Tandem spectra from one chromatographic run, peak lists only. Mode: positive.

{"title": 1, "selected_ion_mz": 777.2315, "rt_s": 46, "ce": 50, "peakList": [[89.060,22],[91.057,40],[114.074,21],[149.045,34],[150.046,13],[209.013,17],[223.064,29],[225.043,100],[226.044,24],[242.806,9],[266.999,37],[268.979,31],[269.981,13],[281.050,32],[282.051,21],[285.011,73],[286.010,41],[299.063,42],[300.062,30],[324.268,12],[324.989,15],[341.019,13],[342.021,17],[355.069,59],[356.073,49],[359.029,28],[360.029,21]]}

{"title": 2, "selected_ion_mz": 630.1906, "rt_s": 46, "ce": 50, "peakList": [[73.047,100],[89.060,15],[91.057,23],[225.043,28],[285.011,31],[287.008,17],[355.068,13],[357.068,19],[361.022,16],[364.084,12]]}

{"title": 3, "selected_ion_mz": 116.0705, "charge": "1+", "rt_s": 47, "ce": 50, "peakList": [[70.065,100],[116.070,24]]}

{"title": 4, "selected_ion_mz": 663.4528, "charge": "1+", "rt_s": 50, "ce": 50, "peakList": [[70.065,22],[86.097,4],[91.054,4],[105.070,3],[110.071,2],[120.081,3],[127.087,3],[147.117,4],[153.070,4],[213.124,2],[233.037,5],[251.047,14],[327.078,69],[383.141,37],[439.203,48],[439.280,2],[495.266,100],[495.358,3],[551.328,24],[607.392,3]]}

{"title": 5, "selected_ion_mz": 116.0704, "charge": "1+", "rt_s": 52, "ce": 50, "peakList": [[70.065,100],[116.071,21]]}

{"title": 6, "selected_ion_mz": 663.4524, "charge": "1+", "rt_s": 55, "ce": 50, "peakList": [[70.065,7],[86.060,3],[86.097,3],[91.054,4],[95.048,2],[147.116,4],[153.069,4],[215.027,3],[233.037,5],[251.047,14],[270.878,2],[327.078,65],[383.141,34],[395.358,2],[439.204,46],[439.279,2],[495.266,100],[496.273,3],[551.328,24]]}

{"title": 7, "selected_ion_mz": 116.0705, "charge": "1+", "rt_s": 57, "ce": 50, "peakList": [[70.065,100],[116.071,20]]}

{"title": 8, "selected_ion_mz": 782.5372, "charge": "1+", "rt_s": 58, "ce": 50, "peakList": [[86.096,96],[183.149,100],[185.164,8],[211.144,58],[229.154,69],[231.170,11],[245.187,12],[307.004,7],[342.238,8],[361.074,6],[391.258,6],[400.765,7],[519.857,7]]}

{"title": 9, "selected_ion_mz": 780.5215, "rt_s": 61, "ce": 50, "peakList": [[86.096,89],[125.855,39],[127.086,40],[183.150,66],[211.145,91],[229.153,83],[291.726,40],[326.210,100]]}

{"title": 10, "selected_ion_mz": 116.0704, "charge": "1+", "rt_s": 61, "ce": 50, "peakList": [[70.065,100],[116.071,21]]}

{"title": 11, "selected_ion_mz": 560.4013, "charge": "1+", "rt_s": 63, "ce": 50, "peakList": [[70.065,48],[72.081,100],[85.096,16],[86.097,40]]}

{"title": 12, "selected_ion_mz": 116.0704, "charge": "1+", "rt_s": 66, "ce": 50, "peakList": [[70.065,100],[116.071,22]]}

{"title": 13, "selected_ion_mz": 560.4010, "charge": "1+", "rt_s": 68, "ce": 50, "peakList": [[72.081,100],[76.034,44],[86.097,64],[470.921,55],[495.193,44]]}

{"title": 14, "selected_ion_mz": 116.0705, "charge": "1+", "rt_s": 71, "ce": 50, "peakList": [[70.065,100],[116.070,22]]}

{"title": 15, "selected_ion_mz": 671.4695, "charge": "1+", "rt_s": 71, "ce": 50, "peakList": [[72.081,100],[86.096,77],[169.133,82],[235.274,42]]}

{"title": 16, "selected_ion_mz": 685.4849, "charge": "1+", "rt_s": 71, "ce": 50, "peakList": [[86.096,100],[167.886,33],[183.150,89],[211.144,45],[351.994,29],[448.207,29],[558.347,30]]}

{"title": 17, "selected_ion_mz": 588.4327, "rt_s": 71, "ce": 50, "peakList": [[84.873,50],[86.096,100],[124.069,44],[135.951,40],[169.078,44],[280.023,43]]}

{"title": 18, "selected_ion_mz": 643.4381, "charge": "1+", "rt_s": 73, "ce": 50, "peakList": [[70.065,100],[102.078,11],[169.133,18],[170.926,12],[184.937,12],[275.790,12]]}

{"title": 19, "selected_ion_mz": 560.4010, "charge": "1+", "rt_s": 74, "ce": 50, "peakList": [[70.065,53],[72.081,100],[135.170,36],[171.151,40],[225.064,37],[275.180,40],[301.043,47]]}

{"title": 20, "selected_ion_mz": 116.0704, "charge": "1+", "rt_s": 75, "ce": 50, "peakList": [[70.065,100],[116.070,23]]}

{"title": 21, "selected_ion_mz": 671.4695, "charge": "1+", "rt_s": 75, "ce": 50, "peakList": [[72.081,90],[86.096,64],[169.134,100],[263.189,46]]}

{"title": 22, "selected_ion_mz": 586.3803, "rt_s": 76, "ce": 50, "peakList": [[64.704,13],[77.313,11],[86.096,70],[93.731,11],[110.129,12],[137.203,13],[140.686,14],[190.715,14],[228.407,100],[228.439,27],[391.334,13]]}

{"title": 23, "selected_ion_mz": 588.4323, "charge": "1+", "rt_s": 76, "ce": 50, "peakList": [[86.096,100],[90.115,79],[122.914,73],[414.493,81],[450.469,80]]}

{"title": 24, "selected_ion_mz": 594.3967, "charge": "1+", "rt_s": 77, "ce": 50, "peakList": [[94.802,44],[95.225,46],[110.071,52],[228.418,100],[287.818,51],[432.590,53],[482.933,52]]}

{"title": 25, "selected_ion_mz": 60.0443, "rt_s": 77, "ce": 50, "peakList": [[42.034,4],[43.018,41],[50.907,2],[60.044,100]]}

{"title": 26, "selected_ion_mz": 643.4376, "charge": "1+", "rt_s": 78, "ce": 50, "peakList": [[70.065,100],[114.153,21],[131.139,26],[197.771,19],[219.941,22]]}

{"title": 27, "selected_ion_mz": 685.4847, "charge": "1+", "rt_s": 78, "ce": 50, "peakList": [[86.096,43],[113.441,19],[120.020,20],[137.379,23],[191.351,22],[228.410,100],[315.464,20],[316.219,19]]}

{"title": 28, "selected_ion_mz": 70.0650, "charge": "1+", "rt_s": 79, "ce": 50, "peakList": [[43.054,1],[70.065,100]]}

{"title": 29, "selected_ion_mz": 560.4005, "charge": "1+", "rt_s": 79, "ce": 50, "peakList": [[60.400,39],[87.517,42],[97.403,40],[133.269,41],[228.408,100],[228.437,80],[342.876,40]]}

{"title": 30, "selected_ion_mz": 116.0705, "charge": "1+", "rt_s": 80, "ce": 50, "peakList": [[70.065,100],[116.071,21]]}

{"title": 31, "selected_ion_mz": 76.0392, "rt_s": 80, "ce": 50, "peakList": [[59.802,34],[76.039,100]]}

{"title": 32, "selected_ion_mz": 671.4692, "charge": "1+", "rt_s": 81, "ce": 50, "peakList": [[86.096,96],[183.148,100],[397.112,55],[413.701,52]]}

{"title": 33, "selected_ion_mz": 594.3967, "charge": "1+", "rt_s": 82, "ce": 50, "peakList": [[138.147,11],[228.406,100],[228.437,48],[354.890,10]]}

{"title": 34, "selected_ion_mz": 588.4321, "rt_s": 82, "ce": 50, "peakList": [[67.296,8],[82.377,8],[86.096,18],[164.105,9],[228.397,36],[228.429,100],[344.621,8]]}

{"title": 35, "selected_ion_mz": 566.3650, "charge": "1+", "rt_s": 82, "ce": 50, "peakList": [[64.402,42],[94.383,43],[95.977,42],[100.160,44],[116.359,42],[140.336,43],[142.713,46],[162.339,45],[191.581,44],[191.605,57],[228.384,89],[228.402,99],[228.455,100],[228.504,51],[273.391,46],[311.318,48],[368.012,51]]}

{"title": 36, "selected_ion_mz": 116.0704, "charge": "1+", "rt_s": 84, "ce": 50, "peakList": [[70.065,100],[116.071,22]]}

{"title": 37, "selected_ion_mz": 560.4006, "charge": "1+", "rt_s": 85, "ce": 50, "peakList": [[59.967,87],[64.933,100],[134.976,97],[443.120,87]]}

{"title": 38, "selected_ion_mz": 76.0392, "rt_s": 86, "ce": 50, "peakList": [[61.957,50],[76.039,100]]}

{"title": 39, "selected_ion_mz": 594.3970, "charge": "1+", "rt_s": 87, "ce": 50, "peakList": [[62.788,15],[65.014,16],[70.553,15],[77.162,15],[97.485,14],[127.711,13],[228.359,17],[228.414,100],[228.456,20],[519.841,17]]}

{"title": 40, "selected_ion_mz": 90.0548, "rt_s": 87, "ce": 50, "peakList": [[44.049,100],[90.055,6]]}

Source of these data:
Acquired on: Thermo Orbitrap Exploris 240
Run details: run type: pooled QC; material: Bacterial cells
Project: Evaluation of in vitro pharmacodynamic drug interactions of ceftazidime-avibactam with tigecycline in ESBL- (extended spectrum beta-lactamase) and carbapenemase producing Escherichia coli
